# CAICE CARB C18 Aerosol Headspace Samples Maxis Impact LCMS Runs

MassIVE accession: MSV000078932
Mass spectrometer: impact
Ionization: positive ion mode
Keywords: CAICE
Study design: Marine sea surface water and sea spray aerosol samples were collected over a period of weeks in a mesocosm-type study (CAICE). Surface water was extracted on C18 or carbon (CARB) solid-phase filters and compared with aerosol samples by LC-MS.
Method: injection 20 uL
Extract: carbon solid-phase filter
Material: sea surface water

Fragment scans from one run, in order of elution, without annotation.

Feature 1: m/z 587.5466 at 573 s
   mass/charge     I(rel) (%)
      587.5500            100
      437.0321              8
      222.9693              8
      227.2265              8
      340.1720              7
      479.3335              7
      184.9829              7
      580.0596              7
      189.1659              7
      345.0636              7
      325.3120              7
      505.0467              7
      269.0007              7
      441.8801              7
      538.5326              7
      309.3238              6
      345.2040              6
      344.1961              6
      458.8435              6
      558.0412              6
      383.8741              6
      254.9729              6
      496.2461              6
      280.9073              6
      287.9632              6
      318.7285              6
      576.8649              6
      311.3170              5
      211.9937              5
      306.8736              5
      376.8586              5
      581.7802              5
      279.9782              5
      299.1513              5
      417.8792              5
      545.3095              5

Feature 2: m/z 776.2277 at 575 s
   mass/charge     I(rel) (%)
      355.0745            100
      356.0732             44
      359.0343             34
      225.0459             32
      429.0857             32
      267.0004             28
      281.0472             25
      299.0589             23
      371.1636             23
      297.0819             22
      430.0820             21
      301.0646             21
      371.1016             20
      184.8858             19
      357.0760             18
      360.0332             18
      372.1071             18
      300.0586             17
      286.0063             16
      191.0112             14
      359.0773             14
      695.9500             14
      358.0757             14
      149.0368             13
      221.0880             13
      226.0457             13
      285.0105             13
      502.0085             13
      268.9960             12
      343.0169             12
      374.0847             12
      348.8939             12
      360.0897             12
      720.4503             12
      225.0826             12
      287.0228             12

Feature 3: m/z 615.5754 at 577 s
   mass/charge     I(rel) (%)
      615.5793            100
      357.0630             37
      186.9962             27
      402.9857             25
      596.4818             18
      358.0866             18
      359.0821             17
      127.1469             16
      221.1175             16
      148.0709             16
      228.9830             16
      573.3467             15
      355.0687             15
      300.3001             14
      302.0613             14
      244.9571             14
      281.0674             14
      599.9009             14
      328.3391             13
      392.9973             13
      104.9912             13
      182.0254             13
      284.8506             13
      311.3112             13
      279.2236             12
      291.9589             12
      263.9638             12
      282.0484             12
      346.8021             12
      374.1231             12
      239.0986             12
      344.8127             12
      472.8910             12
      301.0593             12
      348.8915             12
      567.5822             12

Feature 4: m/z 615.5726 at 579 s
   mass/charge     I(rel) (%)
      615.5765            100
      300.3186             16
      266.8893             16
      613.5418             15
      228.9848             14
      308.8849             14
      310.3054             13
      129.9902             11
      343.3116             11
      356.0992             11
      392.8876             11
      299.0588             11
      417.0209             10
      191.1102             10
      221.0776             10
      286.0197              9
      267.8940              9
      299.3026              9
      473.3712              9
      356.0730              9
      150.0537              9
      184.9777              9
      187.9565              9
      357.0667              9
      395.2363              9
      415.0430              9
      177.1184              9
      241.0920              9
      267.3247              9
      576.8845              9
      221.0998              8
      268.9966              8
      313.3156              8
      288.0124              8
      348.9793              8
      371.2326              8

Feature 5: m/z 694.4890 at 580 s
   mass/charge     I(rel) (%)
      551.3262            100
      607.3915             80
      495.2671             75
      663.4542             70
      664.4568             49
      552.3359             47
      608.4008             40
      496.2779             24
      609.3954             23
      439.2077             17
      201.0275             16
      551.0227             15
      691.4710             15
      553.3337             15
      549.3250             14
      266.8926             14
      254.9860             14
      291.8915             14
      357.2035             14
      632.9868             14
      227.1969             13
      314.9840             13
      448.8425             13
      557.0184             13
      496.4151             12
      497.2711             12
      133.0897             12
      337.2448             12
      495.3922             12
      593.3539             12
      346.7912             12
      533.0702             12
      458.9208             12
      608.5234             12
      162.9979             11
      172.9762             11

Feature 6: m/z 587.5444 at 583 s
   mass/charge     I(rel) (%)
      587.5511            100
      187.0000             10
      512.8850              7
      184.8903              7
      144.1286              7
      296.8692              7
      200.1715              7
      257.0829              6
      104.9860              6
      268.9825              6
      283.2780              6
      282.3428              6
      325.7433              6
      329.2880              6
      259.0891              6
      177.1174              5
      282.2770              5
      282.3094              5
      539.5356              5
      559.0670              5
      309.1567              5
      401.8543              5
      228.2113              5
      228.9810              5
      295.2474              5
      221.1474              5
      284.2808              5
      175.0960              5
      425.2536              5
      585.2929              5
      121.0665              4
      402.9992              4
      585.5190              4
      182.9013              4
      290.9952              4
      301.3137              4

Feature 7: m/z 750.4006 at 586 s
   mass/charge     I(rel) (%)
      709.3819            100
      711.3853             75
      710.3832             39
      712.3795             23
      710.4882             22
      268.9985             21
      519.2720             18
      253.8409             17
      271.9680             17
      477.2732             16
      695.3734             16
      587.5845             15
      426.8169             15
      713.3748             15
      385.1718             14
      331.2716             14
      342.3434             14
      170.2177             14
      211.1379             14
      185.8876             13
      419.9757             13
      429.2030             13
      713.4277             13
      283.1517             13
      207.1120             13
      242.8796             13
      377.9330             13
      711.4797             13
      747.1021             13
      129.9925             12
      526.2645             12
      610.8562             12
      746.5803             12
      291.8946             12
      343.0944             12
      182.9657             12

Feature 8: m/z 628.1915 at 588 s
   mass/charge     I(rel) (%)
      355.0721            100
      223.0657             77
      356.0726             39
      267.0016             38
      299.0633             37
      281.0536             30
      285.0109             29
      371.1037             27
      225.0464             26
      207.0339             24
      357.0680             23
      341.0215             21
      359.0293             19
      282.0508             13
      224.0653             13
      149.0451             11
      300.0642             10
      372.1037              9
      286.0099              8
      287.0090              7
      301.0628              7
      373.0968              7
      226.0468              7
      343.0154              7
      430.0924              7
      297.0820              7
      342.0233              6
      361.0325              6
      147.0642              6
      167.0552              6
      429.0886              6
      360.0340              6
      268.9965              5
      227.0202              5
      431.0997              5
      208.0355              5

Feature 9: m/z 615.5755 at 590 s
   mass/charge     I(rel) (%)
      615.5793            100
      186.9992             11
      358.0846              8
      224.8828              7
      269.0028              7
      398.8857              7
      299.0691              7
      269.0442              7
      184.8919              7
      266.9944              6
      355.0606              6
      454.8658              6
      310.3062              6
      439.1552              6
      568.5607              6
      228.1960              6
      533.3635              6
      285.0189              6
      312.3145              6
      342.0380              6
      346.8023              6
      512.4072              6
      534.0709              6
      543.2689              6
      227.2598              6
      115.0814              5
      291.9013              5
      324.8391              5
      531.3547              5
      560.5060              5
      595.4626              5
      202.9663              5
      226.8852              5
      394.3237              5
      223.0794              5
      601.5582              5

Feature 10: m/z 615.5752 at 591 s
   mass/charge     I(rel) (%)
      615.5795            100
      184.8911              7
      299.0566              7
      128.9541              7
      279.2570              6
      129.9948              6
      404.0213              6
      417.2092              6
      133.0917              6
      149.0737              6
      287.1678              6
      612.5474              6
      177.1067              6
      311.3033              6
      355.0794              6
      613.4927              6
      285.0537              6
      327.9719              6
      571.6572              6
      613.3204              6
      613.9016              6
      169.2021              6
      315.2275              6
      383.1775              6
      442.3991              6
      312.3090              5
      329.9844              5
      147.0701              5
      155.1062              5
      219.0261              5
      243.1555              5
      458.3075              5
      109.1027              5
      231.0707              5
      244.9697              5
      133.0961              5

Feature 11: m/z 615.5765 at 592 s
   mass/charge     I(rel) (%)
      615.5763            100
      356.0731             23
      227.1968             17
      133.0819             15
      227.0350             14
      177.1177             13
      210.1162             13
      313.0741             13
      144.0759             13
      188.1010             13
      276.9721             12
      288.1593             12
      284.9984             12
      358.0703             12
      221.1425             12
      613.5750             12
      341.3434             11
      359.0846             11
      280.2914             11
      334.1006             11
      336.9964             11
      371.0641             11
      537.1221             11
      117.0868             10
      529.3573             10
      311.2992             10
      123.0723             10
      231.1131             10
      268.9939             10
      284.0358             10
      293.1665             10
      463.2289             10
      405.0012              9
      537.3940              9
      247.0281              9
      536.1777              9

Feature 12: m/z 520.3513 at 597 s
   mass/charge     I(rel) (%)
      363.1681            100
      251.0482             28
      307.1074             27
      308.1132             20
      311.2996             20
      233.1867             18
      385.1884             17
      371.1771             13
      419.2352             13
      174.9536             12
      207.1119             12
      518.8365             12
      517.3615             12
      184.8854             11
      282.2989             11
      464.9636             10
      297.1428             10
      475.2974             10
      205.0993             10
      315.1602             10
      366.9652             10
      235.1876              9
      377.1870              9
      163.9308              9
      357.1482              9
      431.2567              9
      475.3884              9
      364.1807              9
      189.0457              9
      233.1397              9
      182.1354              8
      271.2796              8
      250.1475              8
      242.8453              8
      270.3143              8
      365.1815              8

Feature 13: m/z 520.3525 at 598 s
   mass/charge     I(rel) (%)
      363.1714            100
      251.0500             41
      364.1775             38
      475.2971             34
      307.1119             31
      518.3737             27
      186.9978             25
      517.3713             22
      231.1822             20
      419.2347             19
      111.0763             19
      283.1713             19
      215.1729             18
      197.0073             18
      103.0368             17
      194.1319             17
      209.9286             17
      269.0698             16
      419.3003             16
      357.1476             16
      421.2288             16
      517.4213             16
      119.0811             15
      204.9909             15
      234.1899             15
      268.2522             15
      281.2972             15
      440.9441             15
      283.2817             14
      182.8820             14
      378.3383             14
      306.9226             14
      252.0378             13
      383.0134             13
      179.0195             13
      233.1790             13

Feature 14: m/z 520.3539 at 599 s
   mass/charge     I(rel) (%)
      363.1725            100
      307.1082             75
      251.0480             34
      364.1757             28
      420.2389             25
      419.2316             16
      101.0620             12
      129.9900             11
      418.0008             11
      104.9898             11
      222.1178             11
      307.0476             11
      481.1944             11
      281.0404             10
      357.1477             10
      308.9915             10
      438.3006             10
      177.1169             10
      242.7707             10
      270.0002             10
      308.1157             10
      311.3073             10
      463.2195             10
      196.9682              9
      364.8347              9
       78.0332              9
      500.7120              9
      191.0604              9
      381.9866              9
       98.0561              9
      185.9848              9
      221.1290              9
      231.1308              9
      364.2325              9
      505.2430              9
      255.2395              8

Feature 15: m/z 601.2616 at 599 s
   mass/charge     I(rel) (%)
      519.2588            100
      520.2630             19
      521.2683             14
      130.1584              9
      583.4453              6
      503.0775              5
      177.1221              5
      258.2537              5
      504.9346              4
      265.1793              4
      409.1891              4
      376.0057              4
      285.2732              4
      472.2160              4
      280.2656              4
      306.9012              4
      307.2218              4
      440.1593              4
      169.1915              4
      184.8880              4
      459.2564              4
      460.2499              4
      559.4839              4
      133.0917              4
      267.8903              4
      403.1992              4
      441.2321              4
      266.9083              4
      538.2600              4
      257.2549              3
      291.8736              3
      555.2634              3
      599.4716              3
      278.9907              3
      366.1310              3
      426.1303              3

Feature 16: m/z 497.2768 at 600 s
   mass/charge     I(rel) (%)
      497.2825            100
      441.2165             43
      442.2251             19
      364.1730             17
      301.1472             15
      414.2725             14
      363.1790             14
      495.5518             14
      309.1095             13
      413.2722             12
      494.5942             10
      495.3032             10
      214.7915             10
      296.9548             10
      327.2019             10
      308.1139             10
      279.2605              9
      157.1438              9
      145.9606              9
      235.0629              9
      253.0542              9
      294.0901              9
      385.1607              9
      152.1536              8
      222.0946              8
      415.2865              8
      232.0907              8
      251.0481              8
      309.7127              8
      357.1453              8
      460.2426              8
      479.4002              8
      137.0974              8
      291.8744              8
      336.2014              8
      413.3235              8

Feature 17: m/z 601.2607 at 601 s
   mass/charge     I(rel) (%)
      519.2611            100
      520.2705             48
      497.2737              7
      255.2328              6
      359.2661              6
      460.2255              5
      598.3782              5
      475.7325              5
      102.0664              5
      133.0845              5
      186.9955              5
      519.7115              5
      346.8766              5
      582.4914              5
      323.9118              5
      375.1589              5
      211.9855              5
      561.3306              5
      244.8578              4
      284.2740              4
      354.1697              4
      517.3845              4
      517.9094              4
      534.6092              4
      266.8830              4
      300.3086              4
      387.8278              4
      413.2790              4
      518.7786              4
      164.9204              4
      229.1284              4
      352.7454              4
      504.2392              4
      599.3569              4
      130.1663              4
      212.1592              4

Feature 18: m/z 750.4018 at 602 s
   mass/charge     I(rel) (%)
      709.3792            100
      711.3768             61
      710.3857             57
      712.3843             24
      713.3811             12
      227.2039             11
      713.4274              7
      712.4583              7
      693.3528              6
      187.0037              6
      172.9842              5
      695.3524              5
      572.1470              5
      173.1542              5
      519.2688              5
      480.8511              5
      687.4367              5
      630.5532              4
      269.1031              4
      513.5381              4
      711.0597              4
      449.1420              4
      540.3441              4
      708.3384              4
      469.7144              4
      488.8243              4
      686.4621              4
      708.1321              4
      129.9926              4
      712.5043              4
      716.5653              4
      269.9388              4
      297.2842              4
      381.1564              4
      677.3542              4
      702.1705              4

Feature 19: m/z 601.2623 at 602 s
   mass/charge     I(rel) (%)
      519.2621            100
      520.2620             45
      599.4439             13
      240.8326             11
      577.2147             10
      233.1613             10
      521.2686             10
      177.1156              9
      283.2925              9
      374.1736              9
      133.1060              9
      389.0662              9
      468.7882              9
      303.2690              8
      466.7196              8
      184.8846              8
      187.0039              8
      446.7053              8
      504.2749              8
      517.3746              8
      363.1512              8
      439.1931              8
      284.2706              7
      413.9099              7
      599.3076              7
      104.9897              7
      133.0852              7
      206.9148              7
      268.8846              7
      228.9899              7
      282.2926              7
      202.1740              7
      213.0784              7
      491.3864              7
      599.5056              7
      169.1894              7

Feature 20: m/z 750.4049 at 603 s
   mass/charge     I(rel) (%)
      709.3821            100
      711.3782             57
      710.3810             48
      712.3808             24
      693.3446              6
      711.4819              5
      713.4008              4
      713.3628              4
      241.0699              4
      117.0996              4
      540.3987              4
      301.7057              3
      693.3973              3
      129.9890              3
      227.1967              3
      631.4097              3
      710.8799              3
      233.1712              3
      367.2395              3
      521.2250              3
      705.6854              3
      302.2168              3
      495.3829              3
      534.3004              3
      708.8666              3
      133.0804              3
      446.7466              3
      709.6335              3
      366.1695              3
      653.3013              3
      653.3442              3
      710.7832              3
      711.7126              3
      715.1118              3
      186.9980              3
      615.5873              3

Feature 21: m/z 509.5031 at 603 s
   mass/charge     I(rel) (%)
      254.2501            100
      282.2858             73
      283.2855             26
      271.2692             19
      310.3145             19
      253.2751             19
      371.1524             18
      135.1068             17
      255.2207             17
      256.2637             16
      311.3171             16
      255.2494             15
      184.8869             14
      482.2555             14
      507.3362             14
      256.2256             13
      129.9834             13
      303.2305             13
      226.8761             13
      282.8404             13
      314.2254             13
      495.4006             12
      227.2236             12
      429.3303             12
      435.4126             12
      398.0915             11
      236.9964             11
      240.1476             11
      267.2271             11
      335.1662             11
      224.8850             11
      273.2844             11
      348.9012             11
      441.4373             11
      239.1564             10
      254.1100             10

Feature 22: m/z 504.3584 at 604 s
   mass/charge     I(rel) (%)
      347.1786            100
      291.1157             34
      403.2408             31
      348.1815             22
      357.1729             15
      459.3096             15
      404.2280             14
      292.1191             14
      236.2255             12
      165.0810             12
      235.0544             11
      184.9992             10
      460.3129              9
      363.1677              9
       71.8827              9
      159.0186              9
      417.2534              9
      177.0058              8
      247.2060              8
      252.0379              8
      164.9124              8
      207.8823              8
      134.0893              8
      184.8974              8
      195.1140              8
      182.9009              8
      360.2046              8
      473.3081              8
      234.9801              8
      284.8336              8
      460.7025              7
      151.0740              7
      251.7791              7
      117.0931              7
      236.0574              7
      405.2489              7

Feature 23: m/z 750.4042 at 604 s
   mass/charge     I(rel) (%)
      709.3818            100
      711.3757             55
      710.3841             51
      712.3804             25
      713.3835              5
      176.1576              5
      695.3558              5
      653.3320              5
      694.3433              4
       62.9667              4
      693.3475              4
      401.2079              4
      685.4407              4
      696.3901              4
      201.1006              3
      613.9009              3
      184.8937              3
      198.1310              3
      308.8903              3
      622.3350              3
      508.1259              3
      711.4806              3
      327.7591              3
      410.8604              3
      234.1792              3
      591.7074              3
      137.1228              3
      418.9815              3
      709.8143              3
      488.3486              3
      181.0661              3
      362.1130              3
      671.9349              3
      712.2178              3
      139.1186              3
      268.9934              3

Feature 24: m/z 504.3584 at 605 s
   mass/charge     I(rel) (%)
      347.1784            100
      291.1173             59
      348.1854             35
      403.2395             33
      235.0539             25
      349.1875             15
      292.1166             12
      404.2468             11
      459.3014              9
      236.0580              9
      360.2125              8
      309.1983              8
       63.0536              7
      490.2713              7
      259.9570              7
      502.3870              7
      389.3091              7
      292.1461              7
      234.8372              6
      362.7682              6
      232.0269              6
      347.1134              6
      153.0919              6
      167.1083              6
      159.0213              6
      345.3041              6
      135.1138              5
      162.8938              5
      167.0826              5
      241.1565              5
      257.8804              5
      501.3672              5
      235.1328              5
      274.1400              5
      330.1770              5
      253.0684              5

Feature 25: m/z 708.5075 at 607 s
   mass/charge     I(rel) (%)
      663.4539            100
      495.2666             96
      607.3892             84
      551.3278             73
      608.3940             39
      664.4576             33
      439.2016             31
      552.3281             30
      496.2691             27
      665.4526             13
      440.2125             13
      609.3956             13
      497.2714              8
      553.3375              5
      610.4011              5
      498.2846              4
      519.2714              4
      664.5484              4
      410.1837              4
      123.1208              3
      485.3959              3
      708.5172              3
      284.9781              3
      307.1490              3
      255.2334              3
      346.7835              3
      457.9369              3
      186.1532              3
      481.1077              3
      635.3799              3
      494.1754              3
      666.4478              3
      413.3471              3
      608.7731              3
      239.1687              3
      493.7865              3

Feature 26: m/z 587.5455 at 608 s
   mass/charge     I(rel) (%)
      587.5460            100
      585.5234             30
      283.2874             16
      282.2806             15
      184.8875             13
      263.2373             12
      100.0591             11
      519.2692             10
      309.3380             10
      281.2841             10
      479.2253              9
      582.3557              9
      266.8891              9
      219.1761              9
      425.1432              9
      185.8820              9
      521.4398              9
      131.0625              8
      191.1135              8
      301.2704              8
      373.8807              8
      141.1691              8
      554.7862              8
      119.0834              8
      292.8872              8
      300.9184              8
      304.2251              8
      285.8112              7
      301.2358              7
      343.9381              7
      539.5254              7
      177.1673              7
      292.2274              7
      429.2068              7
      203.8964              7
      323.1638              7

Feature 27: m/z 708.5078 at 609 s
   mass/charge     I(rel) (%)
      495.2672            100
      551.3282             71
      607.3900             55
      663.4540             53
      496.2701             29
      608.3924             25
      552.3334             25
      664.4571             19
      439.2035             19
      383.1403              6
      553.3359              5
      609.4002              5
      665.4667              5
      440.2060              5
      497.2753              5
      708.5133              3
      607.4859              2
      496.3587              2
      498.2691              2
      412.7654              2
      705.4983              2
      238.2563              2
      457.9839              2
      133.0851              2
      114.8490              2
      533.5793              2
      227.2052              2
      363.1764              2
      443.0559              2
      582.2841              2
      219.0055              2
      307.0899              2
      661.5892              2
      371.1905              2
      505.0204              2
      233.1994              2

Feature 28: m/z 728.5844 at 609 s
   mass/charge     I(rel) (%)
      685.4326            100
      686.4427             52
      133.0860             23
      687.4476             15
      728.5910             13
      221.1375             11
      711.5609              9
      685.5377              9
      688.4376              7
       97.0663              6
      271.9909              6
      684.6443              6
      281.0911              6
      726.3435              6
      712.5533              5
      169.1918              5
      177.1115              5
      592.5015              5
      682.4244              5
      206.1516              5
      647.5739              5
      686.2426              5
      183.2030              5
      233.1884              5
      277.9625              5
      522.6805              5
      686.3259              5
      117.0881              5
      184.8912              4
      333.1599              4
      725.5887              4
      726.3746              4
      181.1920              4
      205.1449              4
      425.1054              4
      335.2574              4

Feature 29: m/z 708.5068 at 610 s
   mass/charge     I(rel) (%)
      495.2678            100
      607.3936             88
      551.3283             87
      663.4531             71
      608.3953             48
      496.2735             38
      664.4558             38
      552.3310             36
      439.2074             23
      553.3358             20
      665.4678             11
      440.2078              8
      497.2684              6
      708.5123              6
      609.4033              5
      383.1383              4
      611.8436              4
      535.6297              4
      550.9291              3
       61.0298              3
      344.0304              3
      554.3425              3
      349.8788              3
      287.2856              3
      551.0691              3
      552.1573              3
      666.4722              3
      356.0692              3
      496.7250              3
      272.0958              3
      265.8344              3
      364.1815              3
      463.9138              3
      496.4680              3
      617.7553              3
      242.1920              3

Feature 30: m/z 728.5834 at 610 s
   mass/charge     I(rel) (%)
      685.4335            100
      686.4392             88
      687.4359             22
      688.4554             13
      133.0867             13
      728.5901             12
      565.4044             11
      127.0909              7
      685.9195              7
      725.5296              7
      346.9873              7
      371.0352              7
      253.1442              6
      307.8883              6
      309.1982              6
      535.5055              6
      175.0947              6
      177.1149              6
      186.1234              6
      309.2786              6
      357.1657              6
      648.3425              6
      186.9977              6
      386.3367              6
      184.9777              6
      134.0894              5
      366.9539              5
      496.8225              5
      513.2401              5
      570.3206              5
      726.3868              5
      185.1589              5
      341.3434              5
       98.0461              5
      269.1093              5
      633.4769              5
